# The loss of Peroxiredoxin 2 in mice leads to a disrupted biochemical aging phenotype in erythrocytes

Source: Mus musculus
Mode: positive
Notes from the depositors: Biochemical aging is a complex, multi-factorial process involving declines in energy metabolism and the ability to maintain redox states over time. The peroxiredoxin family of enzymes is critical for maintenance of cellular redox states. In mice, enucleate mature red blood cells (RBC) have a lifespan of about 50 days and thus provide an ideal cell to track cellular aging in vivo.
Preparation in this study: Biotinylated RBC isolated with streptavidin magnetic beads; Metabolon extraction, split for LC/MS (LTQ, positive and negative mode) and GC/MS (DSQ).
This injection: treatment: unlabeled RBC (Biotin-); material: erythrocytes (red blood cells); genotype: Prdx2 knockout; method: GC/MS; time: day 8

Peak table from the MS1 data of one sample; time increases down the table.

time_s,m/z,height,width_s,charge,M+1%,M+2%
182,213.6,8.7e4,2,-,-,-
182,225.1,3.9e5,1,-,-,-
182,204.5,3.2e5,2,-,-,-
182,203.0,2.0e5,1,-,-,-
183,160.9,1.3e5,1,-,-,-
183,256.4,1.1e5,3,-,-,-
184,120.6,9.9e4,2,-,-,-
184,95.9,1.0e5,2,-,-,-
184,267.3,7.4e4,1,-,-,-
184,105.4,7.1e4,2,-,-,-
185,205.8,8.5e4,4,-,-,-
185,128.4,1.0e5,2,-,-,-
185,171.7,7.7e4,2,-,-,-
185,98.6,1.1e5,3,-,-,-
186,166.1,1.9e5,1,1,19,-
186,159.2,1.7e5,1,-,-,-
186,52.1,1.3e5,2,-,-,-
186,280.6,1.1e5,5,-,-,-
186,88.1,7.5e4,2,-,-,-
187,160.2,7.6e4,2,-,-,-
187,109.1,7.3e4,2,-,-,-
187,117.3,7.7e4,3,-,-,-
188,206.4,1.8e5,1,-,-,-
188,243.3,2.8e5,2,-,-,-
188,150.2,2.1e5,1,-,-,-
188,135.1,1.8e5,1,-,-,-
188,114.6,7.1e4,2,-,-,-
188,66.1,3.9e5,1,-,-,-
188,136.8,8.8e4,2,-,-,-
189,185.3,9.0e4,3,-,-,-
189,68.7,2.2e5,1,-,-,-
189,209.0,7.4e4,1,-,-,-
189,186.5,1.5e5,3,-,-,-
189,130.2,8.0e4,1,-,-,-
190,256.8,1.0e5,2,-,-,-
190,96.4,7.4e4,1,-,-,-
190,145.2,2.1e5,2,-,-,-
190,139.0,1.9e5,1,1,12,-
190,113.0,1.1e5,1,-,-,-
190,92.3,9.7e4,1,-,-,-
